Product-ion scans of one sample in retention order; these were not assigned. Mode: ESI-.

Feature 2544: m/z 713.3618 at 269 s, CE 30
549.2925=0.174 713.3608=1.000

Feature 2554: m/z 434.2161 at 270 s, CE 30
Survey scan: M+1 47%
147.0441=0.267 164.0727=1.000
206.0802=0.839

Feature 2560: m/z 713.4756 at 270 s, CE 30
387.2393=0.144 454.0925=0.078
549.2946=0.527 567.2999=0.229
695.3527=0.145 713.4734=1.000

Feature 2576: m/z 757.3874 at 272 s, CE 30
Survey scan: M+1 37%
315.1411=0.105 593.3246=0.178
739.3741=0.114 757.3873=1.000

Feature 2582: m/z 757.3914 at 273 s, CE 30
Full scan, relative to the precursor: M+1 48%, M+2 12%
593.3195=0.149 739.3752=0.101
757.3887=1.000

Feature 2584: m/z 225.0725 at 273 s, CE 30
167.1076=1.000

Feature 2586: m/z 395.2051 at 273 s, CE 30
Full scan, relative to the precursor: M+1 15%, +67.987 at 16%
165.0188=1.000 211.1350=0.301
229.1393=0.348 233.1179=0.880
327.2139=0.305

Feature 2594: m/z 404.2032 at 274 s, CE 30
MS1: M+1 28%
284.1365=1.000

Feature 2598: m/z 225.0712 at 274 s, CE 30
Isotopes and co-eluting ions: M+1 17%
135.4882=1.000 155.7712=0.240

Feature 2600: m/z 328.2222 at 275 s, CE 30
230.1487=1.000

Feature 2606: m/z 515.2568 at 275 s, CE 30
135.0442=0.203 137.0236=0.024
161.0229=0.076 173.0457=0.278
179.0348=0.707 191.0563=1.000
191.1538=0.028 353.0883=0.288

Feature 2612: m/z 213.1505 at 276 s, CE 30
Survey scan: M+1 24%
211.6781=1.000

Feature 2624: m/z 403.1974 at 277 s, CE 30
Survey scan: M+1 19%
283.1394=1.000

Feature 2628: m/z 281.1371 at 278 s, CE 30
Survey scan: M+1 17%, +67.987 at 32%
183.1393=1.000 195.1395=0.252
213.1472=0.870

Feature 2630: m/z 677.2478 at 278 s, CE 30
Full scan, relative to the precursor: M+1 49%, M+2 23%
152.0993=0.055 173.0450=0.142
176.0361=0.324 284.2338=0.055
361.1403=0.110 482.1950=0.142
500.2037=1.000

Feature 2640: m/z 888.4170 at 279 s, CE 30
163.2182=0.063 642.2356=0.353
674.2606=0.311 888.4188=1.000

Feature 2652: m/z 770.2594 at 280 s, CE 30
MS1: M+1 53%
770.2578=1.000

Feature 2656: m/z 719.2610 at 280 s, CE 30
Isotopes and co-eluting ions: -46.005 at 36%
641.2263=1.000 673.2548=0.182

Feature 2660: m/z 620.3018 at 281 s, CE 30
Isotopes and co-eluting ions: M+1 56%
206.0829=0.203 245.0929=0.393
309.1929=0.122 620.3027=1.000

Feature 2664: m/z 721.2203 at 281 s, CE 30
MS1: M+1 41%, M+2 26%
565.2476=0.223 609.2308=0.359
721.2199=1.000

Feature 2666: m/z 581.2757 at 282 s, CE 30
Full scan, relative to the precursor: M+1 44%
164.0725=1.000

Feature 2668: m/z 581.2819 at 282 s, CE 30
164.0715=1.000

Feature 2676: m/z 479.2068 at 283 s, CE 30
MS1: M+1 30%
267.1978=1.000 293.1754=0.793
311.1873=0.249 479.2030=0.234

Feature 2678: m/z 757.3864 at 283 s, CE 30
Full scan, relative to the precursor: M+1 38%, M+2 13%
551.3128=0.069 697.3693=0.026
739.3783=0.073 757.3876=1.000

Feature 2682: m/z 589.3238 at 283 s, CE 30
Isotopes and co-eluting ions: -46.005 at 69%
501.3112=1.000

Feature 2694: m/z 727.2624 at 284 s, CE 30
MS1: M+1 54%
285.1223=0.719 358.1544=0.290
400.1725=0.267 536.1423=0.078
547.2408=0.269 565.2496=0.322
607.2596=1.000 651.2480=0.735

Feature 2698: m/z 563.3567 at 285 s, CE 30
133.0295=0.080 134.0369=0.020
135.0449=0.056 161.0241=1.000
161.1115=0.024 179.0348=0.163
477.2141=0.049 519.2250=0.387

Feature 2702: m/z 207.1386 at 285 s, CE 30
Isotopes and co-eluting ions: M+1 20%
152.0843=0.276 191.1090=0.193
207.1406=1.000

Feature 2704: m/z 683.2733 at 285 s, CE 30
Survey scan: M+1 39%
285.1269=0.361 400.1647=0.442
547.2288=0.259 547.2404=0.181
607.2573=1.000 651.2479=0.869

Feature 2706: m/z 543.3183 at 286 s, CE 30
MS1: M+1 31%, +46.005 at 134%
334.2755=1.000

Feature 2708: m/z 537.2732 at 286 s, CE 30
161.0241=0.109 179.0352=0.154
201.0174=0.139 375.0694=1.000

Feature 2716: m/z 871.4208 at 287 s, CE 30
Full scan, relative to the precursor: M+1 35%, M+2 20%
697.3669=0.276 857.5658=0.063
871.4234=1.000

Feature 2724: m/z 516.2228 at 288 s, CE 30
135.0441=0.357 161.0251=0.232
173.0454=0.539 174.0503=0.164
179.0346=0.569 180.0391=0.363
191.0553=1.000 192.0594=0.410
353.0875=0.152 354.0895=0.210
389.2542=0.215

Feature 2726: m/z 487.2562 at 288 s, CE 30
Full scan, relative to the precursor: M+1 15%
274.9253=1.000

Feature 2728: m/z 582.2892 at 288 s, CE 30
164.0716=0.489 206.0844=0.417
207.0834=0.369 374.1983=0.487
582.2928=1.000

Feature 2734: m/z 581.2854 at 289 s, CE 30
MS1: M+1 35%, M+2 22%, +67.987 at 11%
147.0445=0.070 164.0714=0.975
206.0824=0.960 356.1882=0.115
372.2237=0.112 374.1990=0.502
535.4247=0.109 545.2628=0.060
563.2814=0.247 565.4742=0.038
581.2871=1.000

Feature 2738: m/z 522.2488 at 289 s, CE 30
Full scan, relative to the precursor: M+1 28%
249.1873=0.140 281.2103=0.197
293.0891=0.200 293.1764=1.000
325.2043=0.348

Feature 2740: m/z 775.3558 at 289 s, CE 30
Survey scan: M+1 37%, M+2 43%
431.2662=0.315 541.3363=0.309
593.3201=0.874 739.3768=1.000
775.3511=0.693

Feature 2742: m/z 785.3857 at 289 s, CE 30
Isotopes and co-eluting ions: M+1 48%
431.2671=0.281 593.3193=1.000
739.3769=0.877

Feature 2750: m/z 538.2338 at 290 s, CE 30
161.0234=1.000 173.0457=0.540
329.1952=0.254 331.1715=0.412
375.0711=0.441 376.0756=0.535
433.2823=0.348

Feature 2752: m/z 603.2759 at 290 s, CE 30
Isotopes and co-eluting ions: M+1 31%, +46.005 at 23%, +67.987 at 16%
161.0252=0.400 164.0714=0.130
206.0818=0.264 374.1996=0.101
603.2766=1.000

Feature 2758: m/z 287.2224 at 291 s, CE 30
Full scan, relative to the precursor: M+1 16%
253.5849=0.569 287.2231=1.000

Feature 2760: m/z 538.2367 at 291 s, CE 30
137.0226=0.209 161.0246=0.783
164.0706=0.717 173.0450=1.000
375.0709=0.829 376.0782=0.406
433.2843=0.430 520.2438=0.361

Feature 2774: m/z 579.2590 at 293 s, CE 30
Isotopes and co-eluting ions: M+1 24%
159.5145=1.000

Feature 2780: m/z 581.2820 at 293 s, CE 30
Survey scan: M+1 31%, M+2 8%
164.0717=0.553 206.0818=0.884
336.1975=0.076 356.1823=0.098
372.2189=0.138 374.1986=0.681
581.2877=1.000

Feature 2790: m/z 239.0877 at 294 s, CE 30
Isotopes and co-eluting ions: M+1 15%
139.0407=1.000

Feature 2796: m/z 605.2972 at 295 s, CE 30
161.0236=0.789 375.0735=0.822
595.8766=0.319 605.2945=1.000

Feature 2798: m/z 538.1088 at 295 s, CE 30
164.0715=0.297 173.0453=0.776
201.0180=0.452 334.8518=0.288
375.0706=0.582 376.0722=1.000

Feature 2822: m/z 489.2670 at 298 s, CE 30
101.3386=1.000

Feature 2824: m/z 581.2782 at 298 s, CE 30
581.2894=1.000

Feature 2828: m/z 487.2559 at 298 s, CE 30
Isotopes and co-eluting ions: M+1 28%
274.2610=1.000

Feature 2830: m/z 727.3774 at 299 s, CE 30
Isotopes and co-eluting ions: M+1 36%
581.3248=0.152 727.3759=1.000

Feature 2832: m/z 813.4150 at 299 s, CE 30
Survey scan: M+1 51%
769.3861=0.258 813.4144=1.000

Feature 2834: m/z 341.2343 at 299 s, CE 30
171.1022=1.000 249.5249=0.253

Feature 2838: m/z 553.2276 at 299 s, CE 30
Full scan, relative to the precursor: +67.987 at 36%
127.0010=1.000

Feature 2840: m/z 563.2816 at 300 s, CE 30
161.0241=1.000 164.0717=0.282
356.1863=0.222 563.2817=0.636

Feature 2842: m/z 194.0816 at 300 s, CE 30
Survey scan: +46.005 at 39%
134.0341=1.000

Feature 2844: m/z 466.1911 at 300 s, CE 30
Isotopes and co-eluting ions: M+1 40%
164.0711=0.553 386.2350=1.000

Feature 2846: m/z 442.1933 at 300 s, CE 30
164.0726=0.566 362.2354=1.000

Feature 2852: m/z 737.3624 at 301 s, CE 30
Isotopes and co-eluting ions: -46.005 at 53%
293.2118=1.000 397.1348=0.578
415.1424=0.430

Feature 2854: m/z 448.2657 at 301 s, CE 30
164.0716=1.000

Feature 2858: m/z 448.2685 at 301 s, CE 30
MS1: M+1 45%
164.0709=1.000

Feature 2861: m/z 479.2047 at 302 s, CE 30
152.9953=1.000 479.2008=0.366

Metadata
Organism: Ipomoea batatas
Acquired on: Shimadzu LCMS-9030
Study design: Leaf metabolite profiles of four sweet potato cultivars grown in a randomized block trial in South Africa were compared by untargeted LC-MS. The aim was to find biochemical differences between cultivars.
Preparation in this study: Leaves ground in liquid nitrogen, extracted with 80% ice-cold methanol, sonicated, centrifuged, filtered (0.22 µm). Reversed-phase C18 UHPLC, Shimadzu LCMS-9030 qTOF, negative mode.
Method: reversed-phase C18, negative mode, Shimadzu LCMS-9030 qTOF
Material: leaves
Strain: Blesbok
Extract: 80% methanol
Study: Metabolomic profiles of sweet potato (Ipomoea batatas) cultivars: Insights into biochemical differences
